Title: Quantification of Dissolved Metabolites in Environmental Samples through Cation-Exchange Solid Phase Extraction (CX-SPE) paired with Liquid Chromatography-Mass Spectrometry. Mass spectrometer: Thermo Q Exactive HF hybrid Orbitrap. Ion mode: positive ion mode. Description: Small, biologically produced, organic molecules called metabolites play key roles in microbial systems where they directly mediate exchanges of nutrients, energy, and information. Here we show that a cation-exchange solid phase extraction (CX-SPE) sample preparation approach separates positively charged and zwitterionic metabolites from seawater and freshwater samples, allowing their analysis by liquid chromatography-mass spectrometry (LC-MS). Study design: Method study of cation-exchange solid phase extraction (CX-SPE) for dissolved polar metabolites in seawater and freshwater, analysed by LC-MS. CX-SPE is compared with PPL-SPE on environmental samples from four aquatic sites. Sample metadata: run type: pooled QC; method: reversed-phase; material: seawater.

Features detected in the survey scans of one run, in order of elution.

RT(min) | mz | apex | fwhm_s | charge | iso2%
0.94 | 244.064 | 9.2e4 | 2 | - | -
0.94 | 213.925 | 9.1e4 | 3 | - | -
0.94 | 111.985 | 8.4e4 | 8 | - | -
0.94 | 99.014 | 8.1e4 | 5 | - | -
0.94 | 184.097 | 7.6e4 | 4 | - | -
0.94 | 256.176 | 6.0e4 | 1 | - | -
0.95 | 128.019 | 4.4e5 | 39 | - | -
0.95 | 128.951 | 4.4e5 | 68 | - | -
0.95 | 148.977 | 4.2e5 | 8 | - | -
0.95 | 184.986 | 4.0e5 | 3 | - | -
0.95 | 255.011 | 3.8e5 | 148 | - | -
0.95 | 156.991 | 3.7e5 | 3 | - | -
0.95 | 195.088 | 3.7e5 | 3 | - | -
0.95 | 116.972 | 2.9e5 | 3 | - | -
0.95 | 114.972 | 2.8e5 | 31 | - | -
0.95 | 138.055 | 2.7e5 | 3 | - | -
0.95 | 120.981 | 2.6e5 | 143 | - | -
0.95 | 137.988 | 2.6e5 | 13 | - | -
0.95 | 117.960 | 2.3e5 | 3 | - | -
0.95 | 141.984 | 2.2e5 | 3 | - | -
0.95 | 100.510 | 2.1e5 | 3 | - | -
0.95 | 133.975 | 2.1e5 | 2 | - | -
0.95 | 100.025 | 1.9e5 | 161 | - | -
0.95 | 142.976 | 1.5e5 | 5 | - | -
0.95 | 225.196 | 1.5e5 | 5 | - | -
0.95 | 110.522 | 1.4e5 | 3 | - | -
0.95 | 110.009 | 1.2e5 | 39 | - | -
0.95 | 147.031 | 1.2e5 | 7 | - | -
0.95 | 118.968 | 1.1e5 | 2 | - | -
0.95 | 354.033 | 1.1e5 | 7 | - | -
0.95 | 141.091 | 1.1e5 | 7 | - | -
0.95 | 161.970 | 1.1e5 | 3 | - | -
0.95 | 298.042 | 1.1e5 | 5 | - | -
0.95 | 156.966 | 1.0e5 | 17 | - | -
0.95 | 174.957 | 9.8e4 | 2 | - | -
0.95 | 97.515 | 9.4e4 | 41 | - | -
0.95 | 146.961 | 8.5e4 | 11 | - | -
0.95 | 494.812 | 8.4e4 | 2 | - | -
0.95 | 277.098 | 8.1e4 | 26 | - | -
0.95 | 209.201 | 8.0e4 | 11 | - | -
